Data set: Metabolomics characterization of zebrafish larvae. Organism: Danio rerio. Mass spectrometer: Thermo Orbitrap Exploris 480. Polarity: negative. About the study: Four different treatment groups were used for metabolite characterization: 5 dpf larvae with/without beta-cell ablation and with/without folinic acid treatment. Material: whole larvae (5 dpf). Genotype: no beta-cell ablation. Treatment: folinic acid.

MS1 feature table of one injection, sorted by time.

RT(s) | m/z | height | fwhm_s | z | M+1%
137 | 388.180 | 4.8e5 | 8 | 1 | 28
137 | 234.081 | 3.2e5 | 9 | - | -
137 | 269.176 | 2.9e5 | 11 | - | -
137 | 220.088 | 2.6e5 | 5 | - | -
137 | 153.128 | 2.6e5 | 6 | - | -
137 | 616.276 | 2.4e5 | 4 | - | -
137 | 151.113 | 2.3e5 | 5 | - | -
137 | 177.092 | 1.8e5 | 6 | - | -
137 | 267.071 | 1.6e5 | 6 | - | -
137 | 623.415 | 1.5e5 | 9 | - | -
137 | 257.212 | 1.4e5 | 5 | - | -
137 | 283.255 | 1.3e5 | 17 | - | -
137 | 152.035 | 1.1e5 | 5 | - | -
137 | 500.234 | 1.1e5 | 7 | - | -
137 | 324.181 | 1.1e5 | 7 | - | -
137 | 337.238 | 1.1e5 | 13 | - | -
137 | 369.192 | 8.6e4 | 5 | - | -
137 | 235.134 | 7.5e4 | 7 | - | -
138 | 157.123 | 5.7e5 | 5 | - | -
138 | 240.059 | 5.5e5 | 10 | 1 | 14
138 | 292.122 | 5.4e5 | 5 | - | -
138 | 173.495 | 3.2e5 | 5 | - | -
138 | 110.976 | 3.1e5 | 5 | - | -
138 | 297.171 | 2.3e5 | 19 | - | -
138 | 179.071 | 1.1e5 | 9 | - | -
138 | 266.070 | 1.0e5 | 4 | - | -
138 | 199.018 | 8.7e4 | 7 | - | -
138 | 325.258 | 8.6e4 | 11 | - | -
138 | 159.919 | 6.0e4 | 3 | - | -
139 | 347.996 | 3.2e5 | 5 | - | -
139 | 315.011 | 1.0e5 | 3 | - | -
139 | 302.088 | 9.9e4 | 5 | - | -
139 | 480.245 | 8.9e4 | 5 | - | -
139 | 124.984 | 7.1e4 | 7 | - | -
139 | 326.114 | 6.4e4 | 3 | - | -
139 | 311.186 | 4.6e5 | 7 | 1 | 16
139 | 146.966 | 3.1e5 | 8 | - | -
139 | 332.038 | 1.9e5 | 7 | - | -
139 | 195.103 | 1.8e5 | 6 | - | -
139 | 379.118 | 1.1e5 | 3 | - | -
139 | 356.117 | 7.7e4 | 4 | - | -
139 | 217.087 | 6.6e4 | 5 | - | -
140 | 241.145 | 5.5e5 | 9 | 1 | 19
140 | 211.098 | 5.2e5 | 10 | - | -
140 | 428.184 | 5.1e5 | 5 | 1 | 21
140 | 403.234 | 4.3e5 | 9 | 1 | 23
140 | 227.165 | 4.0e5 | 10 | - | -
140 | 448.174 | 3.3e5 | 5 | 1 | 19
140 | 316.122 | 2.9e5 | 5 | - | -
140 | 243.197 | 2.7e5 | 5 | - | -
140 | 166.040 | 2.1e5 | 10 | - | -
140 | 138.020 | 1.8e5 | 6 | - | -
140 | 785.638 | 1.7e5 | 12 | - | -
140 | 155.071 | 1.6e5 | 7 | - | -
140 | 248.166 | 1.5e5 | 5 | - | -
140 | 215.347 | 1.5e5 | 10 | - | -
140 | 221.118 | 1.4e5 | 3 | - | -
140 | 179.108 | 1.3e5 | 6 | - | -
140 | 167.108 | 1.3e5 | 6 | - | -
140 | 215.677 | 1.3e5 | 7 | - | -
140 | 357.280 | 1.3e5 | 14 | - | -
140 | 454.051 | 1.2e5 | 4 | - | -
140 | 483.273 | 1.2e5 | 4 | - | -
140 | 754.604 | 1.2e5 | 14 | - | -
140 | 188.952 | 1.1e5 | 13 | - | -
140 | 315.254 | 1.1e5 | 6 | - | -
140 | 196.134 | 1.0e5 | 5 | - | -
140 | 481.236 | 1.0e5 | 9 | - | -
140 | 243.087 | 9.5e4 | 3 | - | -
140 | 280.122 | 9.4e4 | 8 | - | -
140 | 293.126 | 8.6e4 | 5 | - | -
140 | 415.234 | 8.6e4 | 7 | - | -
140 | 299.223 | 8.6e4 | 7 | - | -
140 | 383.280 | 7.7e4 | 3 | - | -
140 | 205.160 | 7.6e4 | 7 | - | -
140 | 866.497 | 7.6e4 | 6 | - | -
140 | 158.939 | 7.4e4 | 7 | - | -
140 | 157.087 | 7.0e4 | 14 | - | -
140 | 151.077 | 6.8e4 | 4 | - | -
140 | 393.134 | 6.7e4 | 4 | - | -
140 | 243.124 | 6.3e4 | 11 | - | -
141 | 756.611 | 6.3e5 | 11 | - | -
141 | 126.965 | 4.2e5 | 156 | - | -
141 | 97.612 | 4.1e5 | 5 | - | -
141 | 373.045 | 3.7e5 | 7 | 1 | 38
141 | 324.254 | 3.5e5 | 17 | - | -
141 | 755.607 | 3.4e5 | 10 | - | -
141 | 158.061 | 3.3e5 | 10 | - | -
141 | 97.724 | 2.4e5 | 5 | - | -
141 | 147.959 | 2.0e5 | 7 | - | -
141 | 336.148 | 2.0e5 | 5 | - | -
141 | 182.046 | 1.9e5 | 6 | - | -
141 | 452.214 | 1.8e5 | 5 | - | -
141 | 330.138 | 1.8e5 | 5 | - | -
141 | 554.203 | 1.7e5 | 7 | 1 | 47
141 | 431.184 | 1.4e5 | 6 | - | -
141 | 268.155 | 1.3e5 | 4 | - | -
141 | 190.949 | 1.1e5 | 6 | - | -
141 | 149.024 | 1.0e5 | 6 | - | -
141 | 270.252 | 9.9e4 | 17 | - | -
141 | 226.145 | 8.3e4 | 6 | - | -
141 | 158.993 | 8.1e4 | 7 | - | -
141 | 97.610 | 7.9e4 | 8 | - | -
141 | 445.260 | 7.4e4 | 5 | - | -
141 | 337.250 | 6.5e4 | 5 | - | -
141 | 199.134 | 3.3e5 | 11 | - | -
141 | 249.088 | 2.9e5 | 5 | - | -
141 | 160.038 | 1.1e5 | 14 | - | -
141 | 332.117 | 8.3e4 | 6 | - | -
141 | 112.015 | 8.2e4 | 5 | - | -
141 | 247.544 | 7.5e4 | 4 | - | -
141 | 115.040 | 7.1e4 | 8 | - | -
142 | 220.065 | 5.6e5 | 8 | - | -
142 | 328.043 | 3.4e5 | 5 | - | -
142 | 300.055 | 3.2e5 | 5 | - | -
142 | 249.023 | 2.7e5 | 7 | - | -
142 | 263.023 | 2.5e5 | 5 | - | -
142 | 156.963 | 2.4e5 | 5 | - | -
142 | 401.218 | 1.1e5 | 9 | - | -
142 | 217.144 | 9.3e4 | 4 | - | -
142 | 784.633 | 8.6e4 | 9 | - | -
142 | 323.022 | 8.5e4 | 7 | - | -
142 | 419.263 | 6.6e4 | 4 | - | -
142 | 643.089 | 6.3e4 | 6 | - | -
142 | 395.244 | 5.7e4 | 5 | - | -
143 | 216.031 | 4.3e5 | 5 | - | -
143 | 224.027 | 2.8e5 | 11 | - | -
143 | 854.494 | 2.5e5 | 8 | - | -
143 | 192.067 | 2.1e5 | 6 | - | -
143 | 225.025 | 2.0e5 | 12 | - | -
143 | 225.062 | 1.3e5 | 5 | - | -
143 | 429.266 | 1.2e5 | 3 | - | -
143 | 173.025 | 1.0e5 | 5 | - | -
143 | 186.544 | 9.9e4 | 5 | - | -
143 | 146.908 | 9.5e4 | 7 | - | -
143 | 178.051 | 8.6e4 | 6 | - | -
143 | 215.129 | 8.3e4 | 3 | - | -
143 | 160.043 | 6.6e4 | 3 | - | -
143 | 239.066 | 6.4e4 | 7 | - | -
143 | 444.275 | 3.8e5 | 7 | - | -
143 | 208.047 | 2.0e5 | 5 | - | -
143 | 156.060 | 1.3e5 | 4 | - | -
143 | 221.027 | 7.1e4 | 3 | - | -
143 | 244.985 | 5.9e4 | 6 | - | -
144 | 241.039 | 3.8e5 | 5 | - | -
144 | 255.160 | 3.4e5 | 11 | - | -
144 | 187.134 | 1.7e5 | 5 | - | -
144 | 311.130 | 7.8e4 | 4 | - | -
144 | 169.048 | 6.8e4 | 3 | - | -
144 | 135.045 | 6.7e4 | 6 | - | -
145 | 503.208 | 3.4e5 | 5 | 1 | 31
145 | 306.138 | 2.7e5 | 7 | - | -
145 | 719.465 | 2.2e5 | 13 | 1 | 45
145 | 397.187 | 1.6e5 | 5 | - | -
145 | 400.144 | 1.5e5 | 5 | - | -
145 | 420.115 | 1.3e5 | 5 | - | -
145 | 225.008 | 1.3e5 | 12 | - | -
145 | 678.297 | 1.3e5 | 7 | 1 | 31
145 | 547.295 | 1.2e5 | 4 | - | -
145 | 507.202 | 1.0e5 | 7 | - | -
145 | 152.043 | 1.0e5 | 6 | - | -
145 | 271.155 | 9.9e4 | 10 | - | -
145 | 378.195 | 8.9e4 | 14 | - | -
145 | 97.836 | 8.5e4 | 8 | - | -
145 | 380.033 | 7.7e4 | 5 | - | -
145 | 182.119 | 7.5e4 | 5 | - | -
145 | 533.182 | 6.8e4 | 9 | - | -
145 | 447.275 | 6.6e4 | 6 | - | -
145 | 136.016 | 6.0e4 | 4 | - | -
145 | 294.138 | 6.1e5 | 5 | 1 | 13
145 | 144.045 | 5.0e5 | 5 | 1 | 10
145 | 121.030 | 5.0e5 | 9 | - | -
145 | 299.027 | 4.8e5 | 5 | 1 | 20
145 | 318.022 | 4.1e5 | 4 | - | -
145 | 269.249 | 3.9e5 | 17 | - | -
145 | 285.207 | 3.8e5 | 7 | 1 | 20
145 | 830.497 | 2.1e5 | 6 | 1 | 52
145 | 354.059 | 1.7e5 | 5 | - | -
145 | 318.174 | 1.5e5 | 5 | - | -
145 | 253.075 | 1.3e5 | 5 | - | -
145 | 164.035 | 1.2e5 | 5 | - | -
145 | 387.202 | 1.2e5 | 10 | - | -
145 | 426.216 | 7.7e4 | 6 | - | -
145 | 304.123 | 6.9e4 | 4 | - | -
145 | 438.197 | 6.5e4 | 5 | - | -
145 | 461.292 | 6.4e4 | 7 | - | -
145 | 639.412 | 6.2e4 | 5 | - | -
146 | 375.202 | 6.0e5 | 8 | 1 | 26
146 | 308.154 | 5.5e5 | 6 | 1 | 16
146 | 146.025 | 4.2e5 | 6 | - | -
146 | 154.991 | 3.7e5 | 5 | - | -
146 | 364.180 | 2.6e5 | 7 | - | -
146 | 150.002 | 2.5e5 | 5 | - | -
146 | 156.987 | 1.4e5 | 5 | - | -
146 | 334.133 | 1.3e5 | 13 | - | -
146 | 561.379 | 1.2e5 | 4 | - | -
146 | 240.045 | 1.2e5 | 3 | - | -
146 | 223.076 | 1.1e5 | 3 | - | -
146 | 327.218 | 1.0e5 | 22 | - | -
146 | 283.155 | 7.4e4 | 13 | - | -
146 | 284.035 | 6.4e4 | 5 | - | -
147 | 313.112 | 6.7e5 | 3 | - | -
147 | 248.096 | 6.0e5 | 3 | - | -
147 | 133.992 | 5.7e5 | 5 | - | -
147 | 278.143 | 5.0e5 | 3 | - | -
147 | 292.159 | 2.7e5 | 3 | - | -
147 | 306.174 | 2.6e5 | 4 | - | -
147 | 231.008 | 2.4e5 | 4 | - | -
147 | 276.127 | 2.3e5 | 5 | - | -
147 | 327.164 | 1.7e5 | 3 | - | -
147 | 444.080 | 1.2e5 | 3 | - | -
147 | 172.958 | 1.2e5 | 3 | - | -
147 | 229.181 | 1.0e5 | 6 | - | -
147 | 771.518 | 1.0e5 | 12 | - | -
147 | 341.179 | 9.5e4 | 5 | - | -
147 | 149.994 | 8.3e4 | 12 | - | -
147 | 135.042 | 8.0e4 | 20 | - | -
147 | 535.197 | 7.8e4 | 7 | - | -
147 | 112.052 | 7.6e4 | 9 | - | -
147 | 307.264 | 2.1e5 | 14 | - | -
147 | 396.275 | 2.0e5 | 7 | 1 | 25
147 | 771.630 | 1.9e5 | 13 | - | -
147 | 279.042 | 1.8e5 | 3 | - | -
147 | 129.092 | 1.4e5 | 5 | - | -
147 | 409.236 | 8.7e4 | 5 | - | -
147 | 420.276 | 7.7e4 | 4 | - | -
147 | 764.487 | 7.5e4 | 5 | - | -
147 | 257.103 | 6.6e4 | 11 | - | -
147 | 161.894 | 5.8e4 | 11 | - | -
148 | 311.071 | 6.0e5 | 5 | - | -
148 | 498.289 | 4.3e5 | 5 | 1 | 40
148 | 281.060 | 3.9e5 | 5 | - | -
148 | 422.076 | 3.9e5 | 5 | 1 | 14
148 | 425.182 | 3.0e5 | 5 | - | -
148 | 780.482 | 2.5e5 | 6 | - | -
148 | 362.164 | 2.5e5 | 5 | - | -
148 | 250.959 | 1.7e5 | 3 | - | -
148 | 270.208 | 1.6e5 | 5 | - | -
148 | 206.155 | 1.4e5 | 6 | - | -
148 | 395.208 | 1.2e5 | 5 | - | -
148 | 770.626 | 1.1e5 | 9 | - | -
148 | 281.096 | 9.8e4 | 4 | - | -
148 | 201.113 | 9.6e4 | 11 | - | -
148 | 185.022 | 5.8e4 | 9 | - | -
149 | 407.274 | 6.4e5 | 5 | 1 | 27
149 | 433.289 | 2.8e5 | 5 | 1 | 30
149 | 163.986 | 2.2e5 | 5 | - | -
149 | 272.060 | 1.6e5 | 5 | - | -
149 | 198.034 | 1.2e5 | 6 | - | -
149 | 363.991 | 1.2e5 | 3 | - | -
149 | 521.218 | 1.1e5 | 6 | - | -
149 | 122.976 | 1.1e5 | 7 | - | -
149 | 254.096 | 9.4e4 | 6 | - | -
149 | 92.051 | 2.6e5 | 5 | - | -
149 | 185.082 | 1.1e5 | 8 | - | -
149 | 317.161 | 1.0e5 | 6 | - | -
149 | 114.935 | 7.4e4 | 13 | - | -
150 | 152.030 | 6.0e5 | 6 | 1 | 13
150 | 118.043 | 3.5e5 | 5 | - | -
150 | 772.633 | 3.1e5 | 6 | - | -
150 | 255.081 | 2.9e5 | 7 | - | -
150 | 215.165 | 2.8e5 | 4 | - | -
150 | 343.213 | 2.7e5 | 3 | - | -
150 | 271.191 | 2.5e5 | 7 | - | -
150 | 302.070 | 2.3e5 | 6 | - | -
150 | 505.187 | 2.1e5 | 6 | 1 | 25
150 | 360.149 | 1.9e5 | 7 | - | -
150 | 211.055 | 1.6e5 | 6 | - | -
150 | 373.187 | 1.4e5 | 7 | - | -
150 | 781.485 | 1.3e5 | 7 | 1 | 51
150 | 89.612 | 1.2e5 | 6 | - | -
150 | 257.140 | 1.1e5 | 26 | - | -
150 | 194.906 | 1.1e5 | 17 | - | -
150 | 152.002 | 9.6e4 | 3 | - | -
150 | 867.500 | 7.9e4 | 4 | - | -
150 | 83.025 | 7.8e4 | 31 | - | -
150 | 667.087 | 7.4e4 | 30 | - | -
150 | 136.863 | 5.8e4 | 9 | - | -
151 | 211.098 | 3.9e5 | 5 | - | -
151 | 168.103 | 3.6e5 | 5 | - | -
151 | 173.118 | 2.3e5 | 5 | - | -
151 | 790.502 | 1.5e5 | 9 | 1 | 62
151 | 421.038 | 1.1e5 | 3 | - | -
151 | 288.128 | 1.0e5 | 4 | - | -
151 | 258.010 | 7.5e4 | 7 | - | -
151 | 95.057 | 7.4e4 | 3 | - | -
152 | 259.155 | 9.0e4 | 5 | - | -
152 | 103.015 | 7.6e4 | 8 | - | -
152 | 106.986 | 5.9e4 | 8 | - | -
153 | 362.172 | 2.0e5 | 5 | - | -
153 | 97.948 | 1.8e5 | 9 | - | -
153 | 80.002 | 1.2e5 | 37 | - | -
153 | 405.178 | 1.0e5 | 5 | - | -
153 | 134.865 | 1.0e5 | 13 | - | -
153 | 221.039 | 1.0e5 | 5 | - | -
153 | 136.991 | 9.5e4 | 4 | - | -
153 | 721.482 | 5.7e4 | 5 | - | -
153 | 292.122 | 3.7e5 | 6 | - | -
153 | 356.074 | 2.8e5 | 5 | - | -
153 | 120.057 | 2.5e5 | 5 | - | -
153 | 267.081 | 1.3e5 | 3 | - | -
153 | 313.148 | 1.1e5 | 6 | - | -
153 | 265.148 | 1.0e5 | 5 | - | -
153 | 98.059 | 9.1e4 | 4 | - | -
153 | 368.175 | 7.4e4 | 7 | - | -
154 | 262.075 | 4.9e5 | 5 | - | -
154 | 269.082 | 3.0e5 | 4 | - | -
154 | 373.279 | 1.2e5 | 5 | - | -
154 | 163.076 | 1.0e5 | 5 | - | -
154 | 258.992 | 8.4e4 | 5 | - | -
154 | 253.027 | 8.2e4 | 5 | - | -
154 | 436.216 | 5.8e4 | 4 | - | -
155 | 309.171 | 4.6e5 | 5 | 1 | 19
155 | 161.489 | 1.3e5 | 5 | - | -
155 | 273.065 | 1.0e5 | 4 | - | -
155 | 256.192 | 8.6e4 | 3 | - | -
155 | 366.195 | 6.3e4 | 6 | - | -
155 | 236.106 | 6.1e4 | 6 | - | -
155 | 100.934 | 6.0e4 | 17 | - | -
155 | 398.076 | 3.5e5 | 5 | 1 | 15
155 | 102.010 | 3.2e5 | 49 | - | -
155 | 238.076 | 2.4e5 | 5 | - | -
155 | 239.966 | 2.1e5 | 7 | - | -
155 | 273.007 | 1.2e5 | 5 | - | -
155 | 209.045 | 9.3e4 | 5 | - | -
155 | 121.016 | 6.6e4 | 17 | - | -
156 | 313.079 | 5.1e5 | 9 | 1 | 17
156 | 820.513 | 4.5e5 | 9 | 1 | 49
156 | 372.276 | 3.6e5 | 8 | - | -
156 | 397.187 | 3.3e5 | 5 | 1 | 27
156 | 809.515 | 3.0e5 | 14 | - | -
156 | 201.150 | 2.9e5 | 5 | - | -
156 | 185.118 | 2.7e5 | 7 | - | -
156 | 98.171 | 2.1e5 | 3 | - | -
156 | 867.541 | 1.6e5 | 6 | 1 | 35
156 | 831.501 | 1.2e5 | 5 | - | -
156 | 304.117 | 1.1e5 | 7 | 2 | 39
156 | 846.527 | 1.0e5 | 9 | - | -
156 | 175.025 | 9.5e4 | 6 | - | -
156 | 389.291 | 9.4e4 | 4 | - | -
156 | 446.201 | 9.1e4 | 4 | - | -
156 | 329.197 | 8.6e4 | 4 | - | -
156 | 337.035 | 7.9e4 | 6 | - | -
156 | 475.091 | 7.5e4 | 3 | - | -
156 | 241.964 | 7.3e4 | 9 | - | -
156 | 801.576 | 7.1e4 | 4 | - | -
156 | 237.090 | 7.0e4 | 3 | - | -
156 | 401.291 | 6.6e4 | 4 | - | -
156 | 225.025 | 6.6e4 | 9 | - | -
156 | 200.986 | 6.4e4 | 15 | - | -
156 | 222.023 | 6.4e4 | 5 | - | -
156 | 269.212 | 6.0e4 | 10 | - | -
157 | 179.035 | 6.6e5 | 5 | 1 | 10
157 | 89.024 | 6.2e5 | 5 | - | -
157 | 288.929 | 6.0e5 | 5 | 1 | 14
157 | 202.546 | 5.6e5 | 5 | 2 | 22
157 | 446.096 | 3.6e5 | 4 | 1 | 25
157 | 213.113 | 3.0e5 | 5 | 1 | 14
157 | 223.798 | 3.0e5 | 7 | - | -
157 | 895.533 | 2.8e5 | 8 | 1 | 46
157 | 221.801 | 2.5e5 | 5 | - | -
157 | 398.291 | 2.2e5 | 10 | 1 | 28
157 | 225.796 | 2.0e5 | 5 | - | -
157 | 71.014 | 1.8e5 | 6 | - | -
157 | 115.076 | 1.8e5 | 3 | - | -
157 | 297.280 | 1.7e5 | 10 | - | -
157 | 545.279 | 1.4e5 | 5 | - | -
157 | 132.868 | 1.3e5 | 10 | - | -
157 | 454.102 | 1.3e5 | 5 | - | -
157 | 406.100 | 1.1e5 | 5 | - | -
157 | 758.498 | 7.8e4 | 7 | - | -
157 | 297.047 | 7.8e4 | 5 | - | -
157 | 375.275 | 7.6e4 | 7 | - | -
157 | 581.141 | 6.4e4 | 7 | - | -
157 | 117.019 | 5.8e5 | 7 | - | -
157 | 123.902 | 4.3e5 | 9 | - | -
157 | 227.129 | 3.7e5 | 12 | 1 | 16
157 | 375.039 | 3.5e5 | 6 | 1 | 20
157 | 161.009 | 3.3e5 | 10 | - | -
157 | 214.833 | 2.3e5 | 7 | - | -
157 | 212.835 | 2.3e5 | 5 | - | -
157 | 125.900 | 2.1e5 | 9 | - | -
157 | 359.171 | 1.5e5 | 9 | - | -
157 | 159.030 | 1.4e5 | 7 | - | -
157 | 164.047 | 1.2e5 | 7 | - | -
157 | 364.144 | 1.1e5 | 6 | - | -
157 | 216.830 | 1.1e5 | 6 | - | -
157 | 181.062 | 9.4e4 | 3 | - | -
157 | 434.200 | 8.7e4 | 2 | - | -
157 | 224.028 | 7.1e4 | 7 | - | -
157 | 295.264 | 6.5e4 | 20 | - | -
157 | 178.062 | 6.0e4 | 3 | - | -
157 | 784.512 | 5.8e4 | 7 | - | -
157 | 561.156 | 5.7e4 | 4 | - | -
158 | 257.176 | 5.7e5 | 5 | 1 | 14
158 | 78.919 | 2.0e5 | 3 | - | -
158 | 350.164 | 1.3e5 | 8 | - | -
158 | 98.283 | 1.2e5 | 5 | - | -
158 | 188.065 | 1.1e5 | 5 | - | -
158 | 338.164 | 9.8e4 | 5 | - | -
